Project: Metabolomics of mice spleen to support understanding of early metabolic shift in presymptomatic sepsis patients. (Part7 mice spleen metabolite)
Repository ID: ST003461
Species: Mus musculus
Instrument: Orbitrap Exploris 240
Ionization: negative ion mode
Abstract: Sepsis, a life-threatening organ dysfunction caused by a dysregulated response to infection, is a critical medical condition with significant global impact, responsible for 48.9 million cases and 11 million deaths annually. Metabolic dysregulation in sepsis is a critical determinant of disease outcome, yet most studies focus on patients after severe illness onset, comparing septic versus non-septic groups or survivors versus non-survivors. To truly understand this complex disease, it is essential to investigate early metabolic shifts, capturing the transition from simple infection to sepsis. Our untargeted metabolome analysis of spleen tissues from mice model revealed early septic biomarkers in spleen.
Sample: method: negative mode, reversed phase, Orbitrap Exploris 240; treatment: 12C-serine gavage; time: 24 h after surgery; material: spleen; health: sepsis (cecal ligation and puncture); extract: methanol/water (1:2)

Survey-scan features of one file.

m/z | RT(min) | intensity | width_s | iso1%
148.879 | 8.61 | 3.8e5 | 57 | -
203.886 | 8.61 | 2.5e5 | 57 | -
279.905 | 8.61 | 2.1e5 | 55 | -
219.863 | 8.61 | 1.7e5 | 59 | -
163.897 | 8.61 | 1.1e5 | 28 | -
230.843 | 8.61 | 1.0e5 | 42 | -
114.918 | 8.61 | 1.0e5 | 57 | -
200.859 | 8.61 | 1.0e5 | 5 | -
223.902 | 8.61 | 9.9e4 | 5 | -
183.856 | 8.61 | 7.9e4 | 6 | -
83.931 | 8.61 | 5.8e4 | 3 | -
193.857 | 8.61 | 5.7e4 | 59 | -
93.909 | 8.61 | 5.5e4 | 41 | -
147.947 | 8.61 | 5.3e4 | 34 | -
233.155 | 8.62 | 5.5e4 | 3 | -
199.900 | 8.62 | 5.1e4 | 24 | -
228.846 | 8.63 | 1.5e5 | 49 | -
310.857 | 8.63 | 5.8e4 | 9 | -
209.834 | 8.64 | 1.1e5 | 45 | -
602.793 | 8.64 | 1.0e5 | 53 | -
378.918 | 8.65 | 1.1e5 | 72 | -
102.934 | 8.65 | 8.4e4 | 31 | -
187.861 | 8.65 | 8.1e4 | 70 | -
656.715 | 8.65 | 7.5e4 | 34 | -
446.906 | 8.65 | 6.6e4 | 55 | -
237.931 | 8.65 | 5.7e4 | 30 | -
670.780 | 8.66 | 7.7e4 | 61 | -
209.923 | 8.66 | 7.1e4 | 55 | -
375.843 | 8.66 | 5.8e4 | 47 | -
207.968 | 8.66 | 5.4e4 | 67 | -
313.239 | 8.69 | 2.4e5 | 3 | -
618.764 | 8.69 | 1.9e5 | 86 | -
388.874 | 8.69 | 1.4e5 | 65 | -
458.161 | 8.69 | 8.5e4 | 3 | -
448.132 | 8.69 | 8.4e4 | 3 | -
462.805 | 8.69 | 8.0e4 | 100 | -
237.873 | 8.69 | 5.5e4 | 41 | -
269.877 | 8.69 | 5.5e4 | 36 | -
248.904 | 8.70 | 2.9e5 | 66 | -
440.886 | 8.70 | 6.5e4 | 69 | -
174.908 | 8.70 | 6.1e4 | 55 | -
316.801 | 8.70 | 5.8e4 | 64 | -
242.944 | 8.71 | 1.7e5 | 74 | -
205.883 | 8.71 | 5.2e4 | 49 | -
159.897 | 8.72 | 1.5e5 | 57 | -
247.902 | 8.72 | 7.6e4 | 38 | -
622.761 | 8.72 | 6.0e4 | 45 | -
349.836 | 8.73 | 1.5e5 | 64 | -
302.912 | 8.73 | 5.7e4 | 44 | -
129.867 | 8.74 | 1.7e5 | 54 | -
150.876 | 8.74 | 1.3e5 | 55 | -
526.851 | 8.74 | 5.0e4 | 62 | -
592.837 | 8.75 | 8.4e4 | 11 | -
724.703 | 8.75 | 5.6e4 | 53 | -
223.902 | 8.76 | 1.1e5 | 3 | -
162.893 | 8.76 | 5.5e4 | 57 | -
101.934 | 8.77 | 2.9e5 | 30 | -
102.933 | 8.77 | 8.0e4 | 11 | -
174.926 | 8.77 | 5.3e4 | 53 | -
569.206 | 8.79 | 1.9e5 | 6 | -
157.931 | 8.79 | 1.1e5 | 7 | -
300.920 | 8.79 | 1.0e5 | 7 | -
561.175 | 8.79 | 8.1e4 | 5 | 58
102.949 | 8.80 | 4.0e5 | 309 | -
421.227 | 8.80 | 2.6e5 | 4 | 36
255.929 | 8.80 | 1.4e5 | 7 | -
110.976 | 8.80 | 1.4e5 | 5 | -
761.198 | 8.80 | 1.3e5 | 5 | 37
793.136 | 8.80 | 1.2e5 | 5 | -
692.204 | 8.80 | 1.2e5 | 5 | -
136.863 | 8.80 | 1.1e5 | 10 | -
203.087 | 8.80 | 1.1e5 | 5 | -
611.156 | 8.80 | 1.0e5 | 3 | -
687.193 | 8.80 | 9.8e4 | 3 | -
647.132 | 8.80 | 9.5e4 | 4 | -
656.165 | 8.80 | 6.1e4 | 3 | -
297.925 | 8.80 | 5.7e4 | 15 | -
729.183 | 8.80 | 5.5e4 | 3 | -
175.942 | 8.80 | 5.2e4 | 30 | -
629.220 | 8.80 | 5.2e4 | 3 | -
552.234 | 8.81 | 4.6e5 | 4 | 44
657.161 | 8.81 | 4.4e5 | 4 | 26
912.507 | 8.81 | 4.1e5 | 3 | 89
923.543 | 8.81 | 3.5e5 | 3 | 51
693.211 | 8.81 | 3.3e5 | 4 | 38
541.264 | 8.81 | 3.2e5 | 4 | 19
559.237 | 8.81 | 3.2e5 | 4 | 35
579.218 | 8.81 | 3.1e5 | 4 | 36
410.299 | 8.81 | 2.6e5 | 4 | -
615.268 | 8.81 | 2.3e5 | 5 | 36
456.304 | 8.81 | 2.2e5 | 4 | -
559.177 | 8.81 | 2.1e5 | 5 | -
624.215 | 8.81 | 2.0e5 | 5 | -
913.587 | 8.81 | 1.9e5 | 4 | 61
527.275 | 8.81 | 1.9e5 | 4 | -
403.953 | 8.81 | 1.7e5 | 7 | 35
725.149 | 8.81 | 1.7e5 | 5 | 45
501.202 | 8.81 | 1.6e5 | 3 | -
565.239 | 8.81 | 1.5e5 | 4 | 47
647.206 | 8.81 | 1.5e5 | 4 | 36
703.166 | 8.81 | 1.5e5 | 3 | 46
715.201 | 8.81 | 1.5e5 | 4 | 27
265.148 | 8.81 | 1.4e5 | 5 | -
496.284 | 8.81 | 1.4e5 | 3 | -
709.466 | 8.81 | 1.4e5 | 3 | -
469.264 | 8.81 | 1.3e5 | 4 | -
113.989 | 8.81 | 1.3e5 | 5 | -
376.891 | 8.81 | 1.3e5 | 5 | 30
560.182 | 8.81 | 1.3e5 | 4 | -
494.228 | 8.81 | 1.3e5 | 3 | -
620.223 | 8.81 | 1.2e5 | 4 | 58
737.498 | 8.81 | 1.2e5 | 3 | -
598.240 | 8.81 | 1.1e5 | 3 | -
569.306 | 8.81 | 1.0e5 | 3 | -
574.145 | 8.81 | 9.0e4 | 3 | -
572.147 | 8.81 | 8.3e4 | 4 | -
683.256 | 8.81 | 8.2e4 | 5 | -
615.194 | 8.81 | 7.9e4 | 4 | -
935.512 | 8.81 | 7.8e4 | 3 | -
553.210 | 8.81 | 7.7e4 | 3 | -
118.993 | 8.81 | 7.4e4 | 8 | -
495.267 | 8.81 | 7.3e4 | 4 | -
669.162 | 8.81 | 6.9e4 | 4 | -
555.196 | 8.81 | 6.8e4 | 3 | -
944.519 | 8.81 | 6.6e4 | 3 | -
633.226 | 8.81 | 6.6e4 | 4 | -
695.137 | 8.81 | 6.5e4 | 3 | -
483.308 | 8.81 | 6.4e4 | 3 | -
293.178 | 8.81 | 6.4e4 | 5 | -
557.198 | 8.81 | 6.4e4 | 4 | -
803.093 | 8.81 | 6.1e4 | 3 | -
340.203 | 8.81 | 5.4e4 | 3 | -
353.200 | 8.81 | 5.0e4 | 3 | -
132.868 | 8.82 | 3.7e5 | 13 | -
312.172 | 8.82 | 2.7e5 | 5 | -
609.251 | 8.82 | 1.8e5 | 4 | -
390.907 | 8.82 | 1.2e5 | 7 | 33
455.188 | 8.82 | 1.1e5 | 4 | -
229.937 | 8.82 | 1.1e5 | 5 | -
755.182 | 8.82 | 8.8e4 | 4 | -
570.210 | 8.82 | 8.7e4 | 5 | -
677.238 | 8.82 | 8.0e4 | 5 | -
649.132 | 8.82 | 7.6e4 | 3 | -
544.204 | 8.82 | 7.4e4 | 5 | -
186.934 | 8.82 | 6.7e4 | 5 | -
442.167 | 8.82 | 6.1e4 | 6 | -
141.936 | 8.82 | 6.0e4 | 6 | -
509.235 | 8.82 | 5.7e4 | 3 | -
159.887 | 8.82 | 5.2e4 | 14 | -
548.196 | 8.83 | 3.1e5 | 6 | 43
217.952 | 8.83 | 8.3e4 | 8 | -
152.978 | 8.83 | 6.2e4 | 6 | -
556.204 | 8.83 | 5.4e4 | 3 | -
393.250 | 8.84 | 8.5e4 | 3 | -
446.161 | 8.85 | 1.9e5 | 3 | -
436.132 | 8.85 | 1.5e5 | 4 | -
474.106 | 8.85 | 5.6e4 | 3 | -
394.152 | 8.86 | 1.1e5 | 3 | -
377.162 | 8.86 | 7.9e4 | 4 | -
445.149 | 8.86 | 6.1e4 | 3 | -
316.801 | 8.87 | 5.7e4 | 104 | -
102.934 | 8.91 | 8.1e4 | 13 | -
600.007 | 8.93 | 9.0e4 | 3 | -
225.799 | 8.93 | 5.8e4 | 6 | -
544.998 | 8.94 | 1.3e5 | 3 | 42
223.901 | 8.94 | 1.2e5 | 9 | -
530.025 | 8.94 | 9.4e4 | 3 | -
219.951 | 8.95 | 1.1e5 | 24 | -
525.087 | 8.95 | 8.3e4 | 6 | -
447.144 | 8.96 | 1.1e5 | 6 | -
457.099 | 8.96 | 1.1e5 | 6 | -
396.146 | 8.96 | 9.4e4 | 7 | -
593.074 | 8.96 | 7.6e4 | 5 | -
661.062 | 8.96 | 7.2e4 | 5 | -
515.131 | 8.96 | 6.1e4 | 5 | -
379.156 | 8.97 | 2.7e5 | 7 | 21
189.858 | 8.97 | 5.3e4 | 53 | -
205.014 | 8.98 | 6.1e4 | 26 | -
220.896 | 8.99 | 9.1e4 | 19 | -
163.978 | 9.00 | 5.8e4 | 13 | -
223.901 | 9.02 | 1.1e5 | 11 | -
408.101 | 9.05 | 2.0e5 | 3 | 24
418.130 | 9.05 | 1.4e5 | 3 | -
431.107 | 9.05 | 8.3e4 | 3 | -
400.069 | 9.05 | 6.4e4 | 3 | -
421.078 | 9.05 | 6.2e4 | 3 | -
398.072 | 9.06 | 1.3e5 | 3 | -
444.166 | 9.06 | 6.3e4 | 3 | -
421.188 | 9.06 | 6.2e4 | 3 | -
393.250 | 9.07 | 3.8e5 | 5 | 21
438.178 | 9.07 | 6.1e4 | 3 | -
495.115 | 9.08 | 2.6e5 | 4 | 27
459.139 | 9.08 | 2.3e5 | 5 | 24
514.149 | 9.08 | 1.6e5 | 4 | -
482.138 | 9.08 | 1.1e5 | 5 | -
550.125 | 9.08 | 8.2e4 | 4 | -
417.208 | 9.08 | 6.6e4 | 3 | -
434.137 | 9.08 | 5.7e4 | 3 | -
476.103 | 9.08 | 5.4e4 | 3 | -
508.086 | 9.08 | 5.0e4 | 3 | -
